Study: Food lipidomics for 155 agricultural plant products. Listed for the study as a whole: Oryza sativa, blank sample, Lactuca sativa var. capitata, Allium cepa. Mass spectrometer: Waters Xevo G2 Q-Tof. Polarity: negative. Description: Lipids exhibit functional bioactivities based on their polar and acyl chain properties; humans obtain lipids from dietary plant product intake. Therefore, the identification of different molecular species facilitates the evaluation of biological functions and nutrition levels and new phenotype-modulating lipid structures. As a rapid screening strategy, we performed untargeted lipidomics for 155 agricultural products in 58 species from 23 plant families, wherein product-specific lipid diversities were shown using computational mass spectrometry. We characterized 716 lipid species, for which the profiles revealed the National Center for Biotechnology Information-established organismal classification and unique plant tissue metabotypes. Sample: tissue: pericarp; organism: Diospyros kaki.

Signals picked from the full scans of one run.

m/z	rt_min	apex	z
621.183	2.42	1.9e2	-
582.233	2.42	1.6e2	-
1063.621	2.42	1.5e2	-
574.263	2.42	5.0e2	-
144.924	2.43	2.7e2	-
144.880	2.43	1.9e2	-
740.199	2.44	3.4e2	-
318.720	2.44	1.3e2	-
679.215	2.45	3.4e2	-
592.420	2.45	3.0e2	-
584.292	2.46	3.2e2	-
576.255	2.46	3.0e2	-
678.214	2.46	2.7e2	-
645.211	2.46	1.1e2	-
720.227	2.47	1.2e2	-
324.724	2.47	1.1e2	-
257.823	2.49	3.7e2	-
162.836	2.49	2.1e2	-
101.935	2.49	2.1e2	-
610.375	2.50	2.8e2	-
159.975	2.50	2.7e2	-
160.844	2.50	1.9e2	-
162.842	2.51	2.8e2	-
101.931	2.51	1.8e2	-
134.898	2.51	1.5e2	-
200.858	2.51	2.3e2	-
255.825	2.51	2.3e2	-
118.927	2.52	1.6e2	-
263.892	2.52	2.0e2	-
199.809	2.53	3.2e2	-
144.883	2.53	2.8e2	-
303.936	2.53	2.1e2	-
101.937	2.53	2.0e2	-
106.042	2.54	3.0e2	-
195.805	2.54	1.9e2	-
322.719	2.54	3.8e2	-
107.026	2.54	1.7e2	-
121.037	2.55	2.6e2	-
156.900	2.55	1.6e2	-
162.838	2.55	2.7e2	-
599.370	2.55	2.0e2	-
618.385	2.56	4.9e2	-
144.877	2.56	2.2e2	-
223.837	2.57	3.3e2	-
318.717	2.57	1.4e2	-
144.883	2.57	3.8e2	-
200.862	2.57	2.9e2	-
118.921	2.57	1.7e2	-
116.929	2.57	1.9e2	-
115.921	2.57	1.5e2	-
318.727	2.58	1.5e2	-
320.719	2.59	3.8e2	-
257.819	2.59	2.9e2	-
100.924	2.59	2.8e2	-
130.041	2.59	2.1e2	-
599.380	2.59	1.9e2	-
195.809	2.60	5.1e2	-
123.056	2.60	2.8e2	-
144.925	2.60	2.3e2	-
134.034	2.60	1.8e2	-
199.806	2.60	4.0e2	-
455.359	2.60	2.6e2	-
134.895	2.60	2.5e2	-
619.389	2.60	2.2e2	-
137.029	2.60	1.3e2	-
109.040	2.60	4.7e2	-
680.368	2.60	3.0e2	-
225.804	2.60	1.3e2	-
255.825	2.61	4.2e2	-
118.926	2.62	1.5e2	-
261.892	2.62	3.0e2	-
257.823	2.63	4.1e2	-
614.174	2.63	1.8e2	-
225.798	2.63	1.5e2	-
1252.765	2.64	4.5e2	-
206.974	2.64	1.0e2	-
455.349	2.64	3.5e2	-
162.842	2.65	4.5e2	-
263.890	2.65	3.5e2	-
617.385	2.65	3.4e2	-
1253.769	2.65	2.2e2	-
146.037	2.66	2.0e2	-
136.051	2.66	1.9e2	-
200.858	2.66	3.7e2	-
116.930	2.66	1.9e2	-
1251.766	2.67	3.8e2	1
134.894	2.67	1.5e2	-
322.716	2.68	3.8e2	-
123.058	2.68	1.8e2	-
137.010	2.68	1.3e2	-
303.942	2.69	4.5e2	-
144.922	2.69	2.2e2	-
146.880	2.70	1.7e2	-
116.928	2.70	1.4e2	-
124.051	2.70	1.0e2	-
221.832	2.70	2.5e2	-
261.895	2.70	2.2e2	-
200.855	2.70	1.4e2	-
122.031	2.70	1.5e2	-
243.900	2.71	2.7e2	-
223.839	2.71	1.2e2	-
199.853	2.71	1.0e2	-
324.715	2.71	2.4e2	-
136.049	2.73	2.1e2	-
162.844	2.73	1.6e2	-
109.043	2.73	4.0e2	-
263.891	2.73	2.4e2	-
133.012	2.73	2.0e2	-
299.203	2.73	1.4e2	-
159.980	2.73	1.2e2	-
107.027	2.74	1.4e2	-
144.880	2.74	4.4e2	-
134.897	2.74	1.7e2	-
162.835	2.74	1.7e2	-
243.905	2.74	1.7e2	-
257.822	2.75	3.1e2	-
1251.793	2.75	1.6e2	1
255.821	2.77	4.0e2	-
1251.769	2.77	1.7e2	-
121.041	2.77	1.2e2	-
123.054	2.77	2.6e2	-
144.930	2.77	2.1e2	-
146.969	2.77	1.7e2	-
122.035	2.78	1.7e2	-
263.886	2.78	1.5e2	-
107.028	2.79	1.3e2	-
106.039	2.79	1.0e2	-
180.839	2.79	4.5e2	-
144.883	2.79	2.8e2	-
195.811	2.79	4.4e2	-
116.931	2.79	4.1e2	-
134.894	2.79	3.1e2	-
322.717	2.80	4.3e2	-
355.322	2.80	2.7e2	-
257.824	2.82	4.2e2	-
134.034	2.82	2.8e2	-
136.053	2.82	2.6e2	-
200.863	2.82	1.8e2	-
195.816	2.82	3.6e2	-
324.720	2.82	2.9e2	-
142.882	2.82	1.7e2	-
102.935	2.83	2.0e2	-
1235.794	2.83	3.0e2	-
320.716	2.84	4.7e2	-
160.841	2.84	3.3e2	-
101.930	2.84	2.0e2	-
263.897	2.84	1.5e2	-
195.813	2.85	2.8e2	-
261.896	2.85	1.1e2	-
604.405	2.85	3.0e2	-
299.204	2.85	2.1e2	-
243.903	2.86	3.3e2	-
136.050	2.86	1.3e2	-
130.043	2.87	1.5e2	-
162.841	2.88	1.4e2	-
383.313	2.89	4.7e2	-
322.720	2.89	4.3e2	-
255.231	2.90	3.4e2	-
766.241	2.90	2.8e2	-
255.826	2.91	2.2e2	-
134.898	2.91	2.0e2	-
605.415	2.91	9.9e1	-
109.038	2.91	1.9e2	-
159.981	2.91	1.6e2	-
200.856	2.93	3.0e2	-
121.040	2.93	2.1e2	-
124.055	2.94	2.8e2	-
1251.786	2.94	2.0e2	1
199.805	2.94	5.1e2	-
144.883	2.94	4.5e2	-
200.864	2.94	3.9e2	-
101.932	2.95	2.0e2	-
146.965	2.95	1.2e2	-
1236.782	2.96	3.4e2	-
1281.785	2.96	3.2e2	-
136.057	2.96	1.9e2	-
124.052	2.96	1.1e2	-
263.897	2.97	2.0e2	-
116.929	2.97	2.3e2	-
322.715	2.98	3.4e2	-
257.822	2.99	3.8e2	-
281.250	2.99	3.7e2	-
162.838	2.99	2.5e2	-
159.981	2.99	1.5e2	-
119.025	2.99	1.2e2	-
1252.788	2.99	2.2e2	-
134.894	2.99	1.7e2	-
200.857	3.00	4.4e2	-
200.861	3.00	3.5e2	-
134.040	3.00	1.7e2	-
197.809	3.01	4.7e2	-
201.854	3.01	1.6e2	-
243.897	3.02	3.2e2	-
1281.757	3.02	2.8e2	-
142.883	3.02	4.4e2	-
144.882	3.02	3.3e2	-
259.823	3.02	1.4e2	-
183.860	3.03	2.9e2	-
324.708	3.03	1.3e2	-
185.906	3.03	1.3e2	-
322.717	3.04	3.8e2	-
144.924	3.04	3.8e2	-
199.807	3.04	3.4e2	-
137.010	3.04	2.6e2	-
261.895	3.04	1.5e2	-
1235.792	3.05	3.7e2	-
142.880	3.05	1.2e2	-
200.857	3.06	3.4e2	-
134.898	3.06	1.8e2	-
196.887	3.06	1.5e2	-
257.824	3.07	2.1e2	-
160.844	3.07	2.0e2	-
146.970	3.07	2.3e2	-
299.212	3.07	2.2e2	-
116.929	3.08	2.3e2	-
106.042	3.08	1.5e2	-
199.802	3.09	3.1e2	-
397.334	3.09	2.2e2	-
159.978	3.10	2.1e2	-
225.804	3.10	1.7e2	-
261.892	3.11	1.7e2	-
119.028	3.11	1.5e2	-
1235.776	3.11	4.4e2	1
144.884	3.11	3.1e2	-
324.717	3.11	2.6e2	-
142.883	3.11	2.4e2	-
1272.757	3.11	1.8e2	-
297.868	3.11	1.6e2	-
299.205	3.13	1.5e2	-
121.041	3.13	2.3e2	-
1237.804	3.13	2.2e2	-
107.023	3.13	2.2e2	-
735.481	3.14	4.8e2	-
257.818	3.14	3.0e2	-
144.924	3.14	2.2e2	-
182.841	3.14	1.9e2	-
133.014	3.14	1.2e2	-
144.879	3.15	1.8e2	-
619.405	3.15	1.6e2	-
318.717	3.15	1.3e2	-
195.813	3.15	4.6e2	-
125.036	3.17	1.3e2	-
735.475	3.18	2.9e2	-
189.862	3.18	2.8e2	-
146.967	3.18	1.5e2	-
223.842	3.18	1.5e2	-
116.929	3.18	2.7e2	-
134.895	3.18	2.3e2	-
142.884	3.18	2.1e2	-
182.838	3.18	1.4e2	-
118.924	3.18	1.2e2	-
107.028	3.19	1.9e2	-
1282.796	3.19	4.2e2	1
620.433	3.19	4.0e2	-
101.935	3.19	2.8e2	-
200.859	3.20	4.6e2	-
102.933	3.20	1.2e2	-
134.899	3.21	2.5e2	-
1281.791	3.21	5.1e2	-
322.718	3.21	3.9e2	-
320.722	3.21	2.2e2	-
199.808	3.21	2.5e2	-
195.812	3.22	4.8e2	-
671.472	3.22	1.6e2	-
133.017	3.22	1.3e2	-
159.980	3.23	2.3e2	-
299.207	3.23	1.2e2	-
138.024	3.23	1.5e2	-
146.968	3.23	1.4e2	-
136.051	3.23	2.6e2	-
257.821	3.23	2.0e2	-
1282.795	3.24	3.0e2	-
168.991	3.24	1.2e2	-
127.051	3.24	1.2e2	-
144.882	3.25	3.8e2	-
199.810	3.25	2.8e2	-
608.439	3.26	1.7e2	-
148.054	3.26	1.3e2	-
257.817	3.26	3.9e2	-
322.715	3.26	3.7e2	-
1235.770	3.26	2.1e2	-
320.722	3.27	3.4e2	-
815.473	3.27	2.0e2	-
118.923	3.28	3.3e2	-
411.357	3.28	2.3e2	-
195.814	3.28	3.2e2	-
610.406	3.28	3.4e2	-
322.721	3.28	2.8e2	-
318.724	3.28	1.3e2	-
116.928	3.29	3.3e2	-
1236.783	3.29	2.8e2	-
134.896	3.29	2.2e2	-
636.431	3.29	1.7e2	-
107.027	3.30	2.4e2	-
101.937	3.30	3.4e2	-
831.489	3.31	2.0e2	-
804.486	3.31	1.4e2	-
221.852	3.31	2.8e2	-
160.840	3.31	2.3e2	-
695.472	3.32	3.1e2	-
299.202	3.32	1.8e2	-
195.813	3.32	4.7e2	-
99.928	3.32	1.3e2	-
159.979	3.33	1.8e2	-
137.007	3.33	1.7e2	-
633.440	3.33	3.9e2	-
320.718	3.33	2.3e2	-
257.820	3.33	2.2e2	-
255.822	3.34	2.7e2	-
134.035	3.34	1.7e2	-
123.056	3.34	1.2e2	-
195.815	3.35	5.1e2	-
221.845	3.35	5.0e2	-
283.269	3.35	4.6e2	-
243.900	3.35	2.0e2	-
669.458	3.35	1.7e2	-
133.016	3.36	3.7e2	-
159.975	3.36	3.7e2	-
162.838	3.36	1.2e2	-
200.864	3.36	3.6e2	-
220.847	3.36	2.0e2	-
144.924	3.36	1.8e2	-
107.028	3.36	1.6e2	-
324.721	3.36	1.6e2	-
840.518	3.37	2.8e2	-
136.053	3.37	2.1e2	-
651.444	3.38	2.3e2	-
106.041	3.38	2.0e2	-
101.934	3.39	1.8e2	-
121.040	3.39	1.5e2	-
712.489	3.40	3.2e2	-
738.275	3.40	3.0e2	-
817.496	3.41	2.1e2	-
818.479	3.41	1.6e2	-
841.496	3.41	1.4e2	-
322.713	3.42	4.2e2	-
123.057	3.43	1.2e2	-
197.806	3.45	2.5e2	-
827.503	3.45	4.7e2	-
320.716	3.45	3.2e2	-
121.038	3.45	2.3e2	-
102.935	3.45	1.1e2	-
159.978	3.46	1.5e2	-
805.493	3.46	4.4e2	-
828.496	3.46	3.3e2	-
1221.767	3.47	1.5e2	-
425.368	3.47	2.9e2	-
257.824	3.47	2.3e2	-
134.889	3.47	2.0e2	-
221.845	3.47	4.6e2	-
696.473	3.47	1.5e2	-
669.465	3.47	1.4e2	-
200.861	3.48	4.0e2	-
101.936	3.48	2.1e2	-
106.042	3.48	1.6e2	-
257.817	3.49	3.9e2	-
261.891	3.49	3.4e2	-
134.034	3.49	1.5e2	-
160.845	3.50	2.6e2	-
320.713	3.50	2.2e2	-
706.466	3.50	4.9e2	-
182.839	3.50	3.8e2	-
883.485	3.51	1.7e2	-
972.550	3.53	4.1e2	-
995.587	3.55	1.2e2	-
411.385	3.56	3.4e2	-
136.053	3.56	1.7e2	-
299.203	3.58	2.7e2	-
200.863	3.60	2.0e2	-
142.882	3.60	1.5e2	-
974.578	3.61	5.0e2	-
101.937	3.61	1.7e2	-
948.541	3.62	4.2e2	-
737.502	3.62	2.5e2	-
958.454	3.63	1.9e2	-
225.798	3.63	1.1e2	-
197.807	3.64	3.8e2	-
820.508	3.64	3.3e2	-
757.499	3.64	2.9e2	-
156.980	3.64	2.1e2	-
695.478	3.64	1.7e2	-
949.555	3.64	1.7e2	-
772.519	3.64	1.6e2	-
740.527	3.67	5.2e2	-
888.529	3.67	3.7e2	-
109.037	3.67	3.5e2	-
848.465	3.67	3.2e2	-
1549.063	3.67	3.5e2	-
824.550	3.67	3.1e2	-
299.207	3.67	2.9e2	-
874.493	3.67	2.0e2	-
121.041	3.67	1.7e2	-
893.400	3.67	1.1e2	-
815.557	3.68	5.1e2	-
219.848	3.68	2.5e2	-
832.495	3.68	2.3e2	-
107.023	3.68	2.0e2	-
912.415	3.68	1.1e2	-
832.531	3.68	1.9e2	-
770.516	3.68	1.8e2	-
